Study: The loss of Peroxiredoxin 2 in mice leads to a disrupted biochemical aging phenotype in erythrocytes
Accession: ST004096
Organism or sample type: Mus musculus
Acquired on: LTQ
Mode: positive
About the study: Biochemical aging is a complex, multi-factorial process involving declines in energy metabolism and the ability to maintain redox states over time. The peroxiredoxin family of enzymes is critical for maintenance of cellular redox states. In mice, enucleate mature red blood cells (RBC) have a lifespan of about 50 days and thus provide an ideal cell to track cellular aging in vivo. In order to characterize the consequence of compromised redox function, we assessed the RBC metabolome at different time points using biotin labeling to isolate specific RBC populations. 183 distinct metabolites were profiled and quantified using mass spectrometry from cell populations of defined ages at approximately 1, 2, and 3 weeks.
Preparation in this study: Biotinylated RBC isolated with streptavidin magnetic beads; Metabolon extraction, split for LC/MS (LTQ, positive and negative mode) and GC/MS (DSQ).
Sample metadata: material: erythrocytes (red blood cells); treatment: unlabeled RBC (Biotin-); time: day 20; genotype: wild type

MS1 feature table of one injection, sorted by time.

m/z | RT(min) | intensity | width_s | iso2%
599.5 | 2.33 | 7.6e3 | 2 | -
445.1 | 2.33 | 2.5e4 | 2 | -
121.1 | 2.34 | 3.3e4 | 22 | -
394.4 | 2.38 | 5.5e4 | 5 | -
224.0 | 2.38 | 2.0e4 | 40 | -
412.7 | 2.38 | 9.1e3 | 4 | -
259.9 | 2.39 | 1.5e4 | 17 | -
286.1 | 2.39 | 8.2e3 | 19 | -
408.6 | 2.39 | 7.8e3 | 6 | -
445.1 | 2.39 | 4.0e4 | 3 | -
194.1 | 2.41 | 3.0e4 | 18 | -
533.1 | 2.41 | 8.7e3 | 2 | -
410.2 | 2.42 | 1.3e4 | 9 | -
445.1 | 2.45 | 5.2e4 | 2 | 10
193.2 | 2.45 | 1.4e4 | 17 | -
468.0 | 2.45 | 3.7e4 | 2 | 14
401.3 | 2.46 | 1.3e4 | 5 | -
410.8 | 2.47 | 2.7e4 | 9 | -
416.2 | 2.47 | 2.1e4 | 4 | -
237.1 | 2.47 | 7.1e3 | 21 | -
411.2 | 2.47 | 3.4e4 | 7 | -
178.1 | 2.47 | 1.9e4 | 24 | -
113.2 | 2.48 | 1.4e4 | 15 | -
242.1 | 2.48 | 1.1e4 | 5 | -
128.2 | 2.48 | 9.9e3 | 24 | -
264.1 | 2.48 | 7.2e3 | 31 | -
300.1 | 2.49 | 6.6e4 | 2 | -
261.1 | 2.49 | 1.5e4 | 2 | -
215.1 | 2.49 | 1.4e4 | 24 | -
305.2 | 2.49 | 9.4e3 | 3 | -
206.1 | 2.50 | 3.7e4 | 3 | -
188.1 | 2.50 | 3.0e4 | 4 | -
319.1 | 2.50 | 1.8e4 | 2 | -
323.3 | 2.50 | 1.2e4 | 27 | -
441.8 | 2.50 | 9.9e3 | 6 | -
412.7 | 2.50 | 9.6e3 | 5 | -
249.1 | 2.50 | 7.2e3 | 3 | -
442.0 | 2.50 | 7.0e3 | 3 | -
328.1 | 2.51 | 2.3e4 | 2 | -
160.1 | 2.51 | 1.7e4 | 22 | -
329.2 | 2.52 | 1.1e4 | 14 | -
363.2 | 2.53 | 1.3e4 | 2 | -
162.1 | 2.53 | 1.6e4 | 24 | -
474.1 | 2.53 | 1.0e4 | 3 | -
810.8 | 2.54 | 8.3e3 | 8 | -
288.0 | 2.54 | 8.1e3 | 9 | -
408.4 | 2.54 | 7.3e3 | 3 | -
165.0 | 2.55 | 2.6e4 | 46 | -
329.8 | 2.55 | 2.3e4 | 16 | -
127.2 | 2.55 | 1.7e4 | 24 | -
158.2 | 2.55 | 1.2e4 | 24 | -
805.5 | 2.55 | 7.3e3 | 3 | -
805.2 | 2.56 | 9.4e3 | 6 | -
228.1 | 2.56 | 2.4e4 | 4 | -
220.0 | 2.56 | 1.3e4 | 17 | -
346.1 | 2.56 | 8.2e3 | 2 | -
227.2 | 2.57 | 4.5e4 | 2 | -
284.1 | 2.57 | 2.8e4 | 3 | -
417.3 | 2.57 | 2.4e4 | 22 | -
219.1 | 2.57 | 2.2e4 | 3 | -
278.3 | 2.57 | 1.1e4 | 9 | -
258.1 | 2.57 | 1.1e4 | 4 | -
275.1 | 2.57 | 8.5e3 | 2 | -
250.1 | 2.57 | 8.3e3 | 6 | -
198.1 | 2.58 | 6.1e4 | 7 | -
179.1 | 2.58 | 1.9e4 | 21 | -
214.1 | 2.58 | 1.4e4 | 21 | -
402.4 | 2.58 | 6.8e3 | 14 | -
192.1 | 2.59 | 3.9e4 | 2 | -
221.1 | 2.59 | 1.6e4 | 3 | -
298.1 | 2.59 | 7.1e3 | 4 | -
324.3 | 2.60 | 5.1e4 | 30 | -
359.0 | 2.60 | 3.7e4 | 2 | -
190.1 | 2.60 | 2.8e4 | 7 | -
584.9 | 2.60 | 1.9e4 | 2 | 15
358.1 | 2.60 | 1.7e4 | 3 | -
360.0 | 2.60 | 1.5e4 | 1 | -
299.1 | 2.60 | 1.3e4 | 3 | -
304.0 | 2.60 | 9.2e3 | 14 | -
269.2 | 2.60 | 8.6e3 | 20 | -
281.1 | 2.60 | 8.2e3 | 3 | -
811.2 | 2.60 | 7.4e3 | 2 | -
411.7 | 2.61 | 4.8e4 | 16 | -
374.9 | 2.61 | 2.1e4 | 1 | -
300.0 | 2.61 | 1.9e4 | 3 | -
297.1 | 2.61 | 1.6e4 | 3 | -
301.0 | 2.61 | 1.2e4 | 3 | -
317.0 | 2.61 | 1.2e4 | 4 | -
230.1 | 2.61 | 1.1e4 | 14 | -
461.3 | 2.61 | 8.2e3 | 3 | -
622.8 | 2.62 | 6.2e4 | 2 | 7
422.1 | 2.62 | 3.6e4 | 2 | 15
319.1 | 2.62 | 3.2e4 | 2 | -
614.6 | 2.62 | 3.2e4 | 2 | -
456.4 | 2.62 | 3.1e4 | 2 | -
244.0 | 2.62 | 3.0e4 | 3 | -
216.1 | 2.62 | 2.8e4 | 6 | -
406.9 | 2.62 | 2.8e4 | 3 | -
574.2 | 2.62 | 2.7e4 | 3 | -
413.1 | 2.62 | 2.1e4 | 2 | -
774.0 | 2.62 | 1.9e4 | 3 | -
314.1 | 2.62 | 1.4e4 | 5 | -
409.0 | 2.62 | 1.2e4 | 5 | -
595.3 | 2.62 | 1.1e4 | 3 | -
407.7 | 2.62 | 1.1e4 | 3 | -
604.1 | 2.62 | 9.8e3 | 2 | -
603.1 | 2.62 | 8.9e3 | 2 | -
577.3 | 2.62 | 6.8e3 | 2 | -
367.2 | 2.63 | 6.1e4 | 3 | -
384.9 | 2.63 | 5.7e4 | 2 | -
591.1 | 2.63 | 5.3e4 | 2 | 10
223.1 | 2.63 | 4.5e4 | 3 | -
606.8 | 2.63 | 4.5e4 | 3 | -
453.3 | 2.63 | 3.1e4 | 2 | -
605.0 | 2.63 | 2.8e4 | 3 | -
573.8 | 2.63 | 2.8e4 | 2 | -
431.1 | 2.63 | 2.6e4 | 2 | -
423.0 | 2.63 | 2.5e4 | 4 | 25
608.9 | 2.63 | 2.5e4 | 2 | 25
616.8 | 2.63 | 1.6e4 | 2 | -
433.1 | 2.63 | 1.5e4 | 2 | -
628.2 | 2.63 | 1.3e4 | 2 | -
435.1 | 2.63 | 1.3e4 | 2 | -
442.2 | 2.63 | 1.2e4 | 2 | -
613.7 | 2.63 | 1.2e4 | 2 | -
434.1 | 2.63 | 1.2e4 | 2 | -
285.1 | 2.63 | 1.1e4 | 4 | -
701.5 | 2.63 | 1.1e4 | 3 | -
420.2 | 2.63 | 1.1e4 | 2 | -
590.2 | 2.63 | 9.4e3 | 2 | -
568.6 | 2.63 | 8.7e3 | 2 | -
321.0 | 2.63 | 8.6e3 | 4 | -
245.0 | 2.63 | 4.2e4 | 4 | -
315.9 | 2.63 | 3.7e4 | 3 | -
384.3 | 2.63 | 2.8e4 | 2 | -
301.9 | 2.63 | 2.7e4 | 3 | -
574.8 | 2.63 | 2.6e4 | 2 | -
383.4 | 2.63 | 1.6e4 | 3 | -
455.2 | 2.63 | 1.3e4 | 2 | -
421.4 | 2.63 | 1.1e4 | 3 | -
454.0 | 2.63 | 1.1e4 | 4 | -
388.6 | 2.63 | 9.2e3 | 3 | -
428.2 | 2.63 | 8.9e3 | 4 | -
572.8 | 2.63 | 8.5e3 | 3 | -
293.1 | 2.63 | 8.0e3 | 4 | -
183.2 | 2.64 | 3.6e4 | 6 | -
438.9 | 2.64 | 1.4e4 | 3 | -
311.0 | 2.64 | 1.2e4 | 2 | -
305.0 | 2.64 | 8.6e3 | 4 | -
318.2 | 2.64 | 8.2e3 | 2 | -
308.2 | 2.64 | 7.7e3 | 4 | -
306.4 | 2.64 | 7.4e3 | 4 | -
180.2 | 2.64 | 6.0e4 | 6 | -
600.8 | 2.64 | 2.1e4 | 4 | -
287.0 | 2.64 | 1.3e4 | 2 | -
426.1 | 2.64 | 9.7e3 | 6 | -
142.2 | 2.64 | 6.9e3 | 3 | -
229.1 | 2.65 | 1.3e4 | 6 | -
140.2 | 2.65 | 7.0e3 | 6 | -
336.5 | 2.65 | 6.7e3 | 3 | -
197.0 | 2.66 | 3.5e4 | 6 | -
148.2 | 2.66 | 1.8e4 | 5 | -
160.1 | 2.66 | 1.6e4 | 6 | -
264.2 | 2.66 | 7.2e3 | 5 | -
194.1 | 2.67 | 2.1e4 | 5 | -
268.1 | 2.67 | 1.9e4 | 3 | -
162.1 | 2.67 | 1.6e4 | 7 | -
273.1 | 2.67 | 7.7e3 | 5 | -
145.1 | 2.67 | 1.8e4 | 6 | -
329.2 | 2.67 | 1.5e4 | 4 | -
278.3 | 2.67 | 9.0e3 | 4 | -
327.2 | 2.67 | 8.7e3 | 5 | -
248.1 | 2.67 | 7.9e3 | 11 | -
441.7 | 2.67 | 6.7e3 | 5 | -
344.1 | 2.68 | 6.8e4 | 2 | 8
193.2 | 2.68 | 1.3e4 | 6 | -
295.1 | 2.68 | 1.0e4 | 6 | -
242.2 | 2.68 | 7.9e3 | 5 | -
349.3 | 2.68 | 6.9e3 | 2 | -
411.1 | 2.69 | 3.3e4 | 5 | -
164.0 | 2.69 | 2.9e4 | 6 | -
363.3 | 2.69 | 1.3e4 | 2 | -
259.2 | 2.69 | 1.1e4 | 5 | -
121.1 | 2.69 | 2.8e4 | 5 | -
258.1 | 2.69 | 1.5e4 | 3 | -
237.1 | 2.69 | 8.5e3 | 5 | -
372.1 | 2.70 | 2.4e4 | 2 | -
177.0 | 2.70 | 2.0e4 | 5 | -
199.0 | 2.71 | 4.8e4 | 51 | -
178.1 | 2.71 | 1.7e4 | 6 | -
214.1 | 2.71 | 1.1e4 | 5 | -
408.7 | 2.71 | 1.0e4 | 4 | -
236.1 | 2.71 | 9.0e3 | 6 | -
195.1 | 2.72 | 6.3e4 | 5 | -
209.1 | 2.72 | 3.6e4 | 2 | -
269.1 | 2.72 | 9.5e3 | 20 | -
156.1 | 2.72 | 2.2e4 | 2 | -
420.1 | 2.72 | 7.1e3 | 7 | -
369.3 | 2.72 | 6.9e3 | 8 | -
386.0 | 2.73 | 1.6e4 | 3 | -
315.1 | 2.73 | 1.2e4 | 1 | -
349.9 | 2.73 | 1.1e4 | 4 | -
514.0 | 2.73 | 6.7e3 | 4 | -
402.7 | 2.74 | 6.8e4 | 3 | -
222.0 | 2.74 | 6.8e4 | 2 | -
259.9 | 2.74 | 6.4e4 | 2 | 14
383.9 | 2.74 | 2.3e4 | 2 | -
379.9 | 2.74 | 2.2e4 | 2 | -
272.2 | 2.74 | 2.0e4 | 3 | -
330.9 | 2.74 | 2.0e4 | 5 | -
367.1 | 2.74 | 1.7e4 | 2 | -
439.3 | 2.74 | 1.3e4 | 3 | -
454.9 | 2.74 | 1.2e4 | 3 | -
508.7 | 2.74 | 9.7e3 | 3 | -
378.1 | 2.74 | 8.6e3 | 3 | -
320.1 | 2.74 | 8.6e3 | 3 | -
363.9 | 2.74 | 8.6e3 | 3 | -
445.1 | 2.74 | 7.6e3 | 3 | -
351.5 | 2.74 | 6.9e3 | 3 | -
485.0 | 2.74 | 6.9e3 | 3 | -
305.9 | 2.74 | 2.3e4 | 2 | -
498.0 | 2.74 | 1.8e4 | 3 | -
386.9 | 2.74 | 1.7e4 | 2 | -
231.1 | 2.74 | 1.5e4 | 6 | -
265.3 | 2.74 | 1.5e4 | 3 | -
655.4 | 2.74 | 1.3e4 | 2 | -
415.4 | 2.74 | 1.2e4 | 3 | -
308.0 | 2.74 | 1.2e4 | 5 | -
335.9 | 2.74 | 1.1e4 | 2 | -
389.9 | 2.74 | 1.0e4 | 3 | -
289.9 | 2.74 | 9.3e3 | 3 | -
370.6 | 2.74 | 9.1e3 | 4 | -
453.8 | 2.74 | 9.0e3 | 5 | -
333.0 | 2.74 | 8.3e3 | 5 | -
635.9 | 2.74 | 7.7e3 | 2 | -
592.7 | 2.75 | 4.1e4 | 3 | -
851.6 | 2.75 | 2.0e4 | 2 | -
482.7 | 2.75 | 2.0e4 | 3 | -
383.4 | 2.75 | 1.5e4 | 3 | -
499.9 | 2.75 | 1.4e4 | 3 | -
287.0 | 2.75 | 1.4e4 | 2 | -
285.6 | 2.75 | 1.3e4 | 2 | -
388.0 | 2.75 | 1.0e4 | 4 | -
661.8 | 2.75 | 9.6e3 | 3 | -
358.9 | 2.75 | 8.9e3 | 3 | -
589.8 | 2.75 | 8.3e3 | 2 | -
356.1 | 2.75 | 7.9e3 | 3 | -
520.1 | 2.75 | 7.0e3 | 3 | -
362.1 | 2.76 | 2.6e4 | 1 | -
302.1 | 2.76 | 1.5e4 | 4 | -
289.1 | 2.76 | 1.1e4 | 3 | -
310.1 | 2.76 | 1.1e4 | 5 | -
317.9 | 2.76 | 1.0e4 | 8 | -
610.1 | 2.76 | 8.3e3 | 4 | -
319.3 | 2.76 | 7.3e3 | 4 | -
322.3 | 2.77 | 9.5e3 | 1 | -
487.1 | 2.77 | 7.3e3 | 2 | -
105.1 | 2.77 | 1.4e4 | 25 | -
225.1 | 2.77 | 1.1e4 | 15 | -
328.0 | 2.78 | 1.2e4 | 3 | -
426.1 | 2.78 | 9.7e3 | 2 | -
121.1 | 2.78 | 2.9e4 | 11 | -
188.1 | 2.78 | 2.7e4 | 10 | -
274.1 | 2.78 | 9.4e3 | 5 | -
430.2 | 2.79 | 5.7e4 | 2 | 7
304.1 | 2.79 | 1.6e4 | 3 | -
193.2 | 2.80 | 1.4e4 | 12 | -
142.2 | 2.80 | 7.7e3 | 11 | -
252.1 | 2.81 | 2.2e4 | 2 | -
257.1 | 2.81 | 1.8e4 | 3 | -
270.1 | 2.81 | 1.3e4 | 2 | -
560.2 | 2.81 | 1.9e4 | 2 | 10
811.0 | 2.81 | 1.0e4 | 10 | -
250.1 | 2.81 | 8.1e3 | 10 | -
340.3 | 2.82 | 1.6e4 | 2 | -
339.3 | 2.82 | 1.2e4 | 2 | -
318.3 | 2.82 | 1.2e4 | 3 | -
409.2 | 2.82 | 1.1e4 | 9 | -
341.2 | 2.82 | 8.9e3 | 2 | -
500.1 | 2.83 | 1.2e4 | 3 | -
547.0 | 2.83 | 8.8e3 | 2 | 19
101.2 | 2.84 | 1.1e4 | 9 | -
393.3 | 2.84 | 8.6e3 | 3 | -
805.6 | 2.84 | 6.8e3 | 5 | -
407.3 | 2.86 | 1.1e4 | 6 | -
166.1 | 2.87 | 6.3e4 | 12 | -
416.2 | 2.87 | 1.9e4 | 2 | -
258.1 | 2.87 | 1.1e4 | 4 | -
256.2 | 2.88 | 1.4e4 | 11 | -
144.2 | 2.88 | 1.2e4 | 22 | -
278.3 | 2.88 | 1.2e4 | 10 | -
241.1 | 2.88 | 1.0e4 | 12 | -
293.3 | 2.88 | 7.5e3 | 4 | -
327.2 | 2.88 | 7.0e3 | 3 | -
211.1 | 2.89 | 1.8e4 | 12 | -
162.1 | 2.89 | 1.8e4 | 12 | -
295.1 | 2.89 | 7.9e3 | 19 | -
298.1 | 2.89 | 6.7e3 | 18 | -
411.3 | 2.89 | 4.0e4 | 4 | -
243.1 | 2.90 | 9.9e3 | 10 | -
195.1 | 2.91 | 6.5e4 | 46 | -
154.2 | 2.92 | 1.1e4 | 23 | -
409.6 | 2.92 | 1.0e4 | 4 | -
286.2 | 2.92 | 7.8e3 | 11 | -
417.3 | 2.92 | 3.4e4 | 11 | -
364.9 | 2.92 | 3.4e4 | 2 | 11
347.1 | 2.92 | 2.2e4 | 2 | -
348.1 | 2.92 | 1.7e4 | 2 | -
233.2 | 2.93 | 1.4e4 | 7 | -
415.3 | 2.93 | 1.3e4 | 2 | -
364.2 | 2.93 | 7.7e3 | 3 | -
268.1 | 2.94 | 2.7e4 | 3 | -
127.2 | 2.94 | 2.1e4 | 69 | -
376.8 | 2.94 | 1.5e4 | 4 | -
267.1 | 2.94 | 1.4e4 | 2 | -
412.9 | 2.94 | 1.3e4 | 4 | -
527.0 | 2.94 | 1.0e4 | 3 | -
379.7 | 2.94 | 8.9e3 | 3 | -
388.7 | 2.94 | 8.3e3 | 3 | -
356.0 | 2.94 | 8.0e3 | 3 | -
557.8 | 2.94 | 7.9e3 | 2 | -
359.8 | 2.94 | 6.9e3 | 5 | -
361.7 | 2.94 | 6.7e3 | 3 | -
639.6 | 2.95 | 6.7e4 | 2 | -
374.9 | 2.95 | 2.5e4 | 2 | -
352.0 | 2.95 | 1.4e4 | 2 | -
385.3 | 2.95 | 1.0e4 | 5 | -
536.1 | 2.95 | 8.2e3 | 2 | -
642.0 | 2.95 | 7.8e3 | 2 | -
346.0 | 2.95 | 7.2e3 | 6 | -
555.8 | 2.95 | 6.7e3 | 3 | -
260.2 | 2.96 | 6.0e4 | 3 | -
637.6 | 2.96 | 5.4e4 | 2 | -
266.0 | 2.96 | 2.9e4 | 2 | -
354.1 | 2.96 | 1.3e4 | 3 | -
588.7 | 2.96 | 1.3e4 | 2 | -
377.8 | 2.96 | 1.1e4 | 2 | -
359.0 | 2.96 | 8.3e3 | 3 | -
344.0 | 2.96 | 8.0e3 | 1 | -
597.0 | 2.96 | 7.3e3 | 3 | -
372.1 | 2.96 | 1.0e4 | 3 | -
392.1 | 2.96 | 9.2e3 | 3 | -
277.1 | 2.96 | 8.1e3 | 3 | -
375.8 | 2.97 | 7.0e3 | 5 | -
214.1 | 2.98 | 4.6e4 | 2 | -
216.2 | 2.98 | 2.4e4 | 3 | -
215.1 | 2.98 | 2.0e4 | 13 | -
259.2 | 2.98 | 8.7e3 | 4 | -
232.1 | 2.99 | 2.1e4 | 5 | -
437.2 | 2.99 | 8.0e3 | 2 | -
142.1 | 2.99 | 3.9e4 | 3 | -
143.1 | 2.99 | 2.3e4 | 25 | -
294.2 | 2.99 | 7.6e3 | 7 | -
410.9 | 3.00 | 2.6e4 | 3 | -
206.1 | 3.00 | 2.5e4 | 12 | -
451.3 | 3.00 | 1.0e4 | 2 | -
515.1 | 3.00 | 7.8e3 | 2 | -
326.3 | 3.00 | 7.3e3 | 5 | -
280.1 | 3.01 | 1.9e4 | 3 | -
134.2 | 3.01 | 1.3e4 | 26 | -
408.5 | 3.01 | 1.0e4 | 4 | -
113.2 | 3.01 | 9.8e3 | 25 | -
407.6 | 3.01 | 7.5e3 | 6 | -
460.2 | 3.02 | 1.0e4 | 2 | -
320.2 | 3.02 | 9.3e3 | 2 | -
140.2 | 3.02 | 6.7e3 | 7 | -
411.6 | 3.02 | 3.8e4 | 9 | -
138.2 | 3.04 | 1.2e4 | 25 | -
360.2 | 3.04 | 9.6e3 | 2 | -
810.9 | 3.05 | 1.1e4 | 8 | -
499.0 | 3.05 | 7.7e3 | 2 | -
418.4 | 3.05 | 1.5e4 | 13 | -
347.2 | 3.05 | 7.4e3 | 3 | -
260.0 | 3.06 | 1.2e4 | 11 | -
348.1 | 3.06 | 9.3e3 | 2 | -
121.1 | 3.07 | 2.3e4 | 12 | -
412.7 | 3.07 | 1.1e4 | 7 | -
805.8 | 3.08 | 8.4e3 | 3 | -
182.2 | 3.08 | 6.3e4 | 2 | -
224.0 | 3.08 | 2.0e4 | 35 | -
303.2 | 3.09 | 7.0e3 | 5 | -
122.2 | 3.10 | 8.7e3 | 42 | -
563.2 | 3.10 | 7.5e3 | 3 | -
393.4 | 3.10 | 7.1e3 | 4 | -
561.1 | 3.10 | 2.0e4 | 3 | -
416.2 | 3.10 | 1.9e4 | 3 | -
321.1 | 3.10 | 1.0e4 | 3 | -
410.2 | 3.11 | 2.0e4 | 11 | -
476.2 | 3.12 | 6.3e4 | 2 | 6
481.4 | 3.12 | 7.2e3 | 2 | -
490.2 | 3.13 | 5.6e4 | 2 | 5
411.1 | 3.13 | 3.8e4 | 3 | -
227.0 | 3.13 | 2.2e4 | 2 | -
409.2 | 3.13 | 1.4e4 | 9 | -
242.1 | 3.13 | 1.1e4 | 4 | -
337.9 | 3.13 | 8.7e3 | 2 | -
495.2 | 3.13 | 7.8e3 | 3 | -
407.5 | 3.13 | 7.6e3 | 6 | -
288.0 | 3.13 | 7.2e3 | 13 | -
210.0 | 3.14 | 5.0e4 | 5 | -
